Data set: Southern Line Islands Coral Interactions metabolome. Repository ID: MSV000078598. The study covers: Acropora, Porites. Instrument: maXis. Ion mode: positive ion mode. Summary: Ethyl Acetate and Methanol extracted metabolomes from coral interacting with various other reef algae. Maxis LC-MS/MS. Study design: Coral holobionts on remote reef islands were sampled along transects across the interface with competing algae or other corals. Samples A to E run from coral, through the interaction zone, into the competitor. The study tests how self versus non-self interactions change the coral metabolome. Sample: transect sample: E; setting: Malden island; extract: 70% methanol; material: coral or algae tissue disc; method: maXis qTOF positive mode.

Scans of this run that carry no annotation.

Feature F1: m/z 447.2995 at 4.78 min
> m/z:133.0825 | y:24.6
> m/z:162.1396 | y:25.1
> m/z:199.1201 | y:26.7
> m/z:234.1575 | y:28.9
> m/z:269.1841 | y:26.2
> m/z:295.2403 | y:25.7
> m/z:320.0385 | y:25.7
> m/z:421.2757 | y:26.2
> m/z:428.8424 | y:26.7
> m/z:447.2972 | y:100.0

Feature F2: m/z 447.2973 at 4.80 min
> m/z:79.9095 | y:7.2
> m/z:133.0825 | y:6.6
> m/z:193.0891 | y:6.4
> m/z:277.9537 | y:7.2
> m/z:326.3862 | y:6.3
> m/z:337.1749 | y:7.6
> m/z:341.8102 | y:6.4
> m/z:394.2354 | y:6.7
> m/z:441.9951 | y:7.6
> m/z:447.2929 | y:100.0

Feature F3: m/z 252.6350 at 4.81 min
> m/z:120.0812 | y:56.7
> m/z:123.1209 | y:39.9
> m/z:168.1114 | y:38.5
> m/z:170.0654 | y:39.2
> m/z:196.9413 | y:36.5
> m/z:208.1747 | y:37.2
> m/z:217.9236 | y:39.2
> m/z:220.1829 | y:33.1
> m/z:226.0574 | y:34.4
> m/z:234.9426 | y:100.0

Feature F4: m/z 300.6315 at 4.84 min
> m/z:103.0770 | y:76.2
> m/z:130.9968 | y:77.8
> m/z:147.1139 | y:79.3
> m/z:184.8325 | y:84.1
> m/z:205.0677 | y:69.8
> m/z:213.1287 | y:93.7
> m/z:224.8978 | y:73.0
> m/z:225.9437 | y:82.5
> m/z:235.1270 | y:100.0
> m/z:262.1383 | y:76.2

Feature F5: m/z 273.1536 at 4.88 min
> m/z:145.1027 | y:52.4
> m/z:155.0444 | y:47.6
> m/z:170.0992 | y:55.2
> m/z:200.9248 | y:53.3
> m/z:222.1306 | y:59.0
> m/z:224.1315 | y:71.4
> m/z:234.7672 | y:48.6
> m/z:244.1280 | y:100.0
> m/z:245.1412 | y:50.5
> m/z:252.9620 | y:49.5

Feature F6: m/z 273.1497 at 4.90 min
> m/z:93.0734 | y:59.6
> m/z:109.0994 | y:53.2
> m/z:169.0082 | y:57.5
> m/z:191.9405 | y:68.1
> m/z:216.9406 | y:80.9
> m/z:217.1253 | y:60.6
> m/z:222.1337 | y:53.2
> m/z:231.0313 | y:56.4
> m/z:243.9182 | y:60.6
> m/z:271.1801 | y:100.0

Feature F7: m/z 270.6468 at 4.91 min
> m/z:107.0839 | y:91.8
> m/z:113.9927 | y:86.9
> m/z:121.0976 | y:85.3
> m/z:161.0747 | y:85.3
> m/z:182.0723 | y:100.0
> m/z:211.0854 | y:98.3
> m/z:213.1289 | y:90.2
> m/z:226.1212 | y:85.3
> m/z:244.1327 | y:88.5
> m/z:251.1326 | y:80.3

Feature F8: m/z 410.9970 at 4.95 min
> m/z:221.1172 | y:22.0
> m/z:283.9822 | y:29.0
> m/z:290.8996 | y:22.0
> m/z:293.9662 | y:21.5
> m/z:314.1306 | y:28.5
> m/z:331.1210 | y:25.2
> m/z:348.9640 | y:21.5
> m/z:359.3351 | y:22.9
> m/z:394.8957 | y:22.4
> m/z:408.9856 | y:100.0

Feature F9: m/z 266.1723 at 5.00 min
> m/z:125.1075 | y:44.9
> m/z:132.0810 | y:100.0
> m/z:136.9235 | y:58.7
> m/z:142.0761 | y:42.2
> m/z:147.0028 | y:33.0
> m/z:164.1301 | y:30.3
> m/z:182.8651 | y:40.4
> m/z:187.0634 | y:44.0
> m/z:224.1522 | y:50.4
> m/z:256.0513 | y:48.6

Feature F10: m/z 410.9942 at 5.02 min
> m/z:102.0671 | y:20.6
> m/z:119.1017 | y:20.2
> m/z:140.1445 | y:41.7
> m/z:299.1589 | y:23.5
> m/z:319.2449 | y:20.6
> m/z:337.9243 | y:20.6
> m/z:338.2615 | y:21.9
> m/z:338.3672 | y:19.8
> m/z:370.9036 | y:21.1
> m/z:410.9894 | y:100.0

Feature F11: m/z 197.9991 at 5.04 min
> m/z:91.0548 | y:22.2
> m/z:112.9515 | y:21.8
> m/z:116.9278 | y:18.8
> m/z:120.9520 | y:51.7
> m/z:138.9646 | y:29.9
> m/z:139.9525 | y:36.3
> m/z:156.9638 | y:100.0
> m/z:156.9794 | y:18.8
> m/z:158.9694 | y:20.5
> m/z:174.9747 | y:35.5

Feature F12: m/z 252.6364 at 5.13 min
> m/z:109.1055 | y:61.3
> m/z:123.0812 | y:54.8
> m/z:147.1091 | y:58.1
> m/z:159.1227 | y:57.0
> m/z:163.0738 | y:59.1
> m/z:173.9286 | y:59.1
> m/z:191.1443 | y:100.0
> m/z:205.0165 | y:54.8
> m/z:213.1230 | y:57.0
> m/z:234.9432 | y:81.7

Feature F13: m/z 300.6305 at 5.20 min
> m/z:107.0874 | y:44.8
> m/z:126.1225 | y:47.8
> m/z:173.0031 | y:52.2
> m/z:187.1206 | y:68.7
> m/z:190.0835 | y:38.8
> m/z:194.0888 | y:41.0
> m/z:231.1443 | y:44.8
> m/z:244.1298 | y:80.6
> m/z:253.1388 | y:100.0
> m/z:263.1446 | y:41.8

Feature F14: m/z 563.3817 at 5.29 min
> m/z:251.1796 | y:52.9
> m/z:291.1677 | y:23.0
> m/z:363.2055 | y:25.1
> m/z:387.2794 | y:23.6
> m/z:412.4414 | y:27.2
> m/z:419.3008 | y:25.1
> m/z:446.0295 | y:26.7
> m/z:478.2821 | y:29.8
> m/z:561.3177 | y:23.6
> m/z:563.3779 | y:100.0

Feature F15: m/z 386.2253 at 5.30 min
> m/z:177.1243 | y:27.3
> m/z:183.0693 | y:94.2
> m/z:193.9890 | y:35.5
> m/z:201.0813 | y:70.9
> m/z:219.0898 | y:66.3
> m/z:237.1003 | y:100.0
> m/z:242.1183 | y:26.2
> m/z:242.9242 | y:29.7
> m/z:292.8752 | y:29.1
> m/z:321.0185 | y:30.2

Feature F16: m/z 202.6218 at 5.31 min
> m/z:116.9546 | y:46.9
> m/z:117.9360 | y:44.3
> m/z:124.9963 | y:44.3
> m/z:126.9532 | y:55.7
> m/z:126.9711 | y:46.1
> m/z:145.0331 | y:41.7
> m/z:169.0158 | y:43.5
> m/z:180.9807 | y:40.9
> m/z:183.0655 | y:72.2
> m/z:201.0782 | y:100.0

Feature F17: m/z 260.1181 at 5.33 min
> m/z:94.9801 | y:73.3
> m/z:128.0590 | y:64.0
> m/z:133.0045 | y:68.0
> m/z:133.0481 | y:70.7
> m/z:136.9190 | y:61.3
> m/z:170.9126 | y:62.7
> m/z:201.0772 | y:58.6
> m/z:216.9346 | y:68.0
> m/z:219.0953 | y:100.0
> m/z:220.0945 | y:66.6

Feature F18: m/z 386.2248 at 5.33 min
> m/z:111.8522 | y:57.3
> m/z:183.0687 | y:76.7
> m/z:201.0760 | y:68.0
> m/z:219.0892 | y:94.2
> m/z:237.0994 | y:100.0
> m/z:243.1136 | y:48.5
> m/z:277.9970 | y:94.2
> m/z:292.9162 | y:53.4
> m/z:300.8999 | y:51.5
> m/z:328.8902 | y:56.3

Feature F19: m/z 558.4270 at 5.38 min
> m/z:117.0896 | y:100.0
> m/z:133.1076 | y:33.1
> m/z:250.1710 | y:35.2
> m/z:357.1346 | y:35.9
> m/z:367.2021 | y:37.2
> m/z:419.2311 | y:40.0
> m/z:425.1282 | y:33.1
> m/z:432.9569 | y:33.8
> m/z:470.9365 | y:33.8
> m/z:535.9742 | y:32.4

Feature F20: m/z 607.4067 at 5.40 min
> m/z:137.1005 | y:32.5
> m/z:252.3004 | y:27.3
> m/z:280.9378 | y:25.3
> m/z:334.1334 | y:33.8
> m/z:403.8644 | y:25.3
> m/z:422.1418 | y:28.6
> m/z:437.1960 | y:49.3
> m/z:438.1999 | y:37.7
> m/z:487.8749 | y:37.7
> m/z:607.4020 | y:100.0

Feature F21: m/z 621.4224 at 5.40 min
> m/z:109.0700 | y:53.6
> m/z:259.9160 | y:48.5
> m/z:273.1101 | y:60.8
> m/z:300.9133 | y:47.4
> m/z:437.1936 | y:68.0
> m/z:453.8691 | y:57.7
> m/z:505.7972 | y:47.4
> m/z:517.2170 | y:61.9
> m/z:562.1074 | y:49.5
> m/z:621.4220 | y:100.0

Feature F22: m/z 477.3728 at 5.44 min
> m/z:125.0542 | y:24.6
> m/z:181.0049 | y:21.8
> m/z:217.0959 | y:20.2
> m/z:250.1784 | y:100.0
> m/z:254.0204 | y:22.6
> m/z:285.1103 | y:20.2
> m/z:289.9771 | y:23.4
> m/z:429.2897 | y:40.1
> m/z:474.1909 | y:20.2
> m/z:475.2936 | y:29.8

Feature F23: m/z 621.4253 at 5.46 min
> m/z:220.1272 | y:27.3
> m/z:391.2226 | y:26.7
> m/z:431.8945 | y:33.1
> m/z:431.9317 | y:30.8
> m/z:437.1971 | y:88.4
> m/z:438.2004 | y:46.5
> m/z:497.9822 | y:29.1
> m/z:538.0466 | y:32.0
> m/z:619.3779 | y:29.7
> m/z:621.4185 | y:100.0

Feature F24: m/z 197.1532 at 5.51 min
> m/z:116.9331 | y:41.1
> m/z:124.9963 | y:43.0
> m/z:134.9395 | y:41.1
> m/z:138.9494 | y:89.7
> m/z:156.9634 | y:100.0
> m/z:157.0308 | y:42.1
> m/z:162.9567 | y:43.9
> m/z:174.9709 | y:80.4
> m/z:175.9739 | y:43.0
> m/z:176.9767 | y:55.1

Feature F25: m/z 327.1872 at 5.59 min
> m/z:109.1035 | y:23.7
> m/z:117.0688 | y:23.3
> m/z:121.0998 | y:37.5
> m/z:135.0539 | y:100.0
> m/z:163.0763 | y:24.2
> m/z:176.0348 | y:22.4
> m/z:184.0166 | y:22.8
> m/z:200.8233 | y:24.2
> m/z:209.1178 | y:23.7
> m/z:224.9010 | y:26.0

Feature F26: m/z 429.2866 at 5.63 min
> m/z:120.0899 | y:21.6
> m/z:194.9160 | y:27.2
> m/z:195.1189 | y:24.0
> m/z:237.1786 | y:18.8
> m/z:239.1205 | y:22.4
> m/z:271.2453 | y:20.8
> m/z:274.1277 | y:19.2
> m/z:279.9881 | y:20.4
> m/z:387.2363 | y:47.6
> m/z:429.2825 | y:100.0

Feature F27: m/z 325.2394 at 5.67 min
> m/z:128.9955 | y:36.8
> m/z:131.0926 | y:44.0
> m/z:133.1051 | y:100.0
> m/z:135.0538 | y:50.4
> m/z:175.0961 | y:33.6
> m/z:187.1400 | y:35.2
> m/z:197.0813 | y:33.6
> m/z:200.1327 | y:42.4
> m/z:223.8666 | y:36.0
> m/z:237.1061 | y:36.0

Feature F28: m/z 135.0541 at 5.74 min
> m/z:95.0789 | y:52.2
> m/z:116.9330 | y:46.7
> m/z:120.0800 | y:34.8
> m/z:121.0886 | y:100.0

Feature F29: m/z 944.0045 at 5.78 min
> m/z:391.1566 | y:30.6
> m/z:547.2859 | y:41.3
> m/z:601.2775 | y:37.2
> m/z:699.7064 | y:36.4
> m/z:787.7678 | y:33.9
> m/z:788.6619 | y:27.3
> m/z:806.5759 | y:25.6
> m/z:834.1892 | y:25.6
> m/z:888.3642 | y:24.8
> m/z:944.0062 | y:100.0

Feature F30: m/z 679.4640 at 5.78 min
> m/z:72.9649 | y:17.5
> m/z:107.9671 | y:18.8
> m/z:133.0847 | y:19.7
> m/z:177.0236 | y:22.3
> m/z:235.1422 | y:17.9
> m/z:437.1908 | y:100.0
> m/z:438.1888 | y:21.0
> m/z:442.5390 | y:18.8
> m/z:537.7501 | y:17.9
> m/z:679.4573 | y:65.5
